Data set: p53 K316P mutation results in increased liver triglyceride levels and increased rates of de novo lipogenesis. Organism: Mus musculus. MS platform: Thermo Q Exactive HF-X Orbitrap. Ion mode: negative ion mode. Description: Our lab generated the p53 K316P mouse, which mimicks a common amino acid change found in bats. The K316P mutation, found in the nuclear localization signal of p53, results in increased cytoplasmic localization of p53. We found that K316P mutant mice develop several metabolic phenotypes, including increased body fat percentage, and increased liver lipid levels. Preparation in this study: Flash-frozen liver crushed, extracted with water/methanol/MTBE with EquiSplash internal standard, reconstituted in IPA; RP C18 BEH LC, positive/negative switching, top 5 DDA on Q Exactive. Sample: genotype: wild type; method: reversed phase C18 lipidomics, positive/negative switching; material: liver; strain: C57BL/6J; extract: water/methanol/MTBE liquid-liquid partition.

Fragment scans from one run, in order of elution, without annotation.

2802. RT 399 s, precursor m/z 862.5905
# Mass Relative
443.691 90
431.142 97
362.823 89
267.270 99
199.787 100
194.180 86

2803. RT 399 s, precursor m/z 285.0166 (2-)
# Mass Relative
264.990 31
257.021 100
244.984 23
224.995 9
217.435 32
216.989 19
197.003 8
178.690 8
159.759 8
156.626 8
140.369 7
85.607 7
60.690 12

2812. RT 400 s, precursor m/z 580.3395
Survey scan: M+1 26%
# Mass Relative
580.341 100
503.200 21
391.175 51
356.051 25
346.176 48
323.991 28
264.127 21
227.048 23
221.154 60
220.146 49
218.934 49
55.029 29

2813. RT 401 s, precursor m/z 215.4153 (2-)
# Mass Relative
234.549 15
218.932 34
195.006 28
194.987 100
166.992 61
142.476 15
128.995 28
125.872 70
122.893 17
116.995 17
61.987 18
61.226 16
60.638 16

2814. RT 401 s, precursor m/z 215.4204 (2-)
# Mass Relative
218.924 44
195.006 32
194.987 100
166.992 72
157.863 31
140.013 18
125.872 72
122.893 21
85.343 20
70.389 21
61.805 17
60.637 30
57.442 23

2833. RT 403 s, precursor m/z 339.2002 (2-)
# Mass Relative
339.200 100
302.243 4
183.011 9
174.027 2
147.829 2
143.861 2
107.845 2
86.325 2
61.563 2
61.476 2
60.991 3
60.988 2

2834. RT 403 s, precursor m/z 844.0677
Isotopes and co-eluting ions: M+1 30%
# Mass Relative
485.976 75
397.162 69
357.261 60
218.133 64
142.164 69
83.912 67
60.985 100

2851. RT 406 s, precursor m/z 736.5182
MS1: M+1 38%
# Mass Relative
311.896 52
302.236 100
300.698 57
226.745 49
60.987 90
60.984 55

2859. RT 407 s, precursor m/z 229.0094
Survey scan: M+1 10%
# Mass Relative
229.009 100

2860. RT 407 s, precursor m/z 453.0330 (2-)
# Mass Relative
479.401 9
453.035 100
376.402 10
302.199 14
215.582 56
213.015 51
162.892 9
143.010 23
135.078 9
79.297 10
65.127 10
64.862 10
60.824 20
57.907 9

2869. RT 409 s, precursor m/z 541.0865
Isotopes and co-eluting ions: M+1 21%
# Mass Relative
497.097 100
394.685 10
213.014 85
204.253 12
195.024 15
100.064 9
60.989 18

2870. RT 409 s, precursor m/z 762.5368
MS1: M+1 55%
# Mass Relative
762.532 85
217.163 100
56.972 28
54.955 23

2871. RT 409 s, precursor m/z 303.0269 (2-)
# Mass Relative
282.979 27
262.046 15
257.023 100
254.986 20
242.985 15
217.147 19
216.988 31
183.032 11
98.502 14
81.459 12
60.989 19
55.493 13

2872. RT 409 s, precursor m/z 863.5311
# Mass Relative
786.821 58
703.360 51
606.424 48
319.194 48
302.188 100
213.014 95
131.051 49
60.988 63

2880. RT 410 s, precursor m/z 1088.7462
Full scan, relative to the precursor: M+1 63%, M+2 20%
# Mass Relative
1088.747 47
923.026 35
904.241 39
893.620 41
826.227 34
737.529 36
282.179 43
203.040 31
197.129 100
186.124 44
155.081 70
143.118 46
116.949 29
101.071 45
80.996 33

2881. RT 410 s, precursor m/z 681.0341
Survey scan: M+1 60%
# Mass Relative
681.040 73
518.400 59
480.168 50
302.192 95
170.819 64
60.988 100
51.958 46

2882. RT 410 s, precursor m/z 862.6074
# Mass Relative
761.796 62
742.345 49
697.244 52
213.014 100
60.986 83

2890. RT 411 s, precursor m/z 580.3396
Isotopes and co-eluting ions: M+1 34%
# Mass Relative
580.339 72
556.326 21
422.859 25
367.034 42
347.331 22
221.155 35
220.146 50
214.946 88
214.920 100
140.853 22
106.031 20
60.944 40

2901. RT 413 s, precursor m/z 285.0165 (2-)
# Mass Relative
264.988 38
257.021 100
244.985 22
217.440 26
216.990 19
195.485 7
178.991 10
88.470 8
79.389 8
77.677 7
77.564 7
73.731 8
60.690 8

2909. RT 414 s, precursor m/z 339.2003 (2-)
# Mass Relative
339.200 100
318.983 6
298.991 3
290.987 4
278.988 2
251.062 2
248.620 2
215.014 5
214.988 12
183.011 10
180.974 2
176.134 2
173.200 2
69.111 2
60.929 4
60.926 2
57.241 2
50.879 2

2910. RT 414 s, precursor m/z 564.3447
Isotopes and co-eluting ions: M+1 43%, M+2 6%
# Mass Relative
564.345 100
514.124 6
487.282 7
402.970 8
383.190 7
302.232 8
244.140 6
70.985 6
66.023 6
56.084 6

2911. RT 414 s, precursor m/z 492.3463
# Mass Relative
492.344 84
421.191 18
295.300 58
263.950 18
196.037 84
140.011 61
135.932 16
78.958 100

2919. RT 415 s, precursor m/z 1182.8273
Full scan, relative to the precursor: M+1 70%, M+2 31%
# Mass Relative
745.479 87
740.063 98
495.673 100
302.227 98
197.131 98

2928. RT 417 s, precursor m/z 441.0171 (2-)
# Mass Relative
441.017 100
256.802 7
235.490 6
216.514 17
216.488 11
101.062 5
96.959 10
89.734 5
60.746 9

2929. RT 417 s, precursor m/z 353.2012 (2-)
# Mass Relative
353.202 100
332.987 8
312.995 4
266.986 8
215.302 30
146.938 5
102.948 10
97.889 4
96.959 32
71.973 4
61.664 4
60.866 6
51.040 4

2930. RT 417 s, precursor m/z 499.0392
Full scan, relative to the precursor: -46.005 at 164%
# Mass Relative
453.034 100
94.779 28
73.211 21
60.991 36
60.988 31

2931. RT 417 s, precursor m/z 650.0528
# Mass Relative
650.051 100
466.165 51
440.906 47
118.864 48

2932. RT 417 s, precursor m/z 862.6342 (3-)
# Mass Relative
302.188 100

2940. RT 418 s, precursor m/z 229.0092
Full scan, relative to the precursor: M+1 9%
# Mass Relative
229.009 100

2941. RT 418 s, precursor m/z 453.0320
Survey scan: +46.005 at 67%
# Mass Relative
453.034 100
354.027 7
213.014 47
143.011 21
127.131 7

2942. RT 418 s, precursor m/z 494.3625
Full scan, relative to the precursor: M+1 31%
# Mass Relative
494.358 100
476.287 9
433.308 18
302.181 12
140.011 50
117.878 7
96.959 35
78.958 49
60.990 21

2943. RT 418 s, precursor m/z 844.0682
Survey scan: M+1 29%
# Mass Relative
691.175 79
675.485 84
206.862 71
164.062 70
60.988 96
60.985 100

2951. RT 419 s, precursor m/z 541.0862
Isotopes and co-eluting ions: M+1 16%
# Mass Relative
497.096 100
217.925 23
213.014 86
195.023 9
113.946 11
113.001 8

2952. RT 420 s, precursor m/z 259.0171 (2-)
# Mass Relative
259.017 100
257.004 1
239.014 6
238.969 1
230.986 1
218.986 2
217.899 2
213.014 26
211.016 3
192.989 2
175.027 1
163.017 3
154.992 1
143.010 10
112.984 1
112.810 1
110.355 1
101.308 1
94.735 1
69.634 1
60.671 1
56.523 1

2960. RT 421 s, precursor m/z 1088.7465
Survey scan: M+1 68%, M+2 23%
# Mass Relative
1088.742 66
932.661 36
893.608 40
849.957 31
804.966 34
785.864 36
680.516 27
496.838 30
256.203 44
243.975 32
217.964 53
217.940 61
197.130 100
186.126 32
155.083 31
143.118 39
101.071 26

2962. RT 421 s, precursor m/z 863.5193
# Mass Relative
703.815 52
435.020 40
217.867 37
213.014 100
198.956 36
60.991 68

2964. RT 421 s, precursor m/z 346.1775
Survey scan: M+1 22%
# Mass Relative
346.177 100
234.982 14
216.576 65
146.590 13
118.147 15
110.309 11
107.239 16
92.372 12
64.207 12
60.739 13
60.736 17
55.525 12

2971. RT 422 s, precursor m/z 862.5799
# Mass Relative
524.264 55
462.952 53
332.703 64
213.014 97
140.110 56
70.970 57
60.990 100

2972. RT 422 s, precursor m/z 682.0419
# Mass Relative
682.042 52
453.033 71
382.730 29
217.166 100
195.157 29
56.009 32

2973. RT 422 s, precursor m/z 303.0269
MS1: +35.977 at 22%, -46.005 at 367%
# Mass Relative
282.979 25
262.993 18
257.022 100
254.986 14
254.816 11
235.000 13
218.839 31
216.989 30
169.098 11
58.999 12
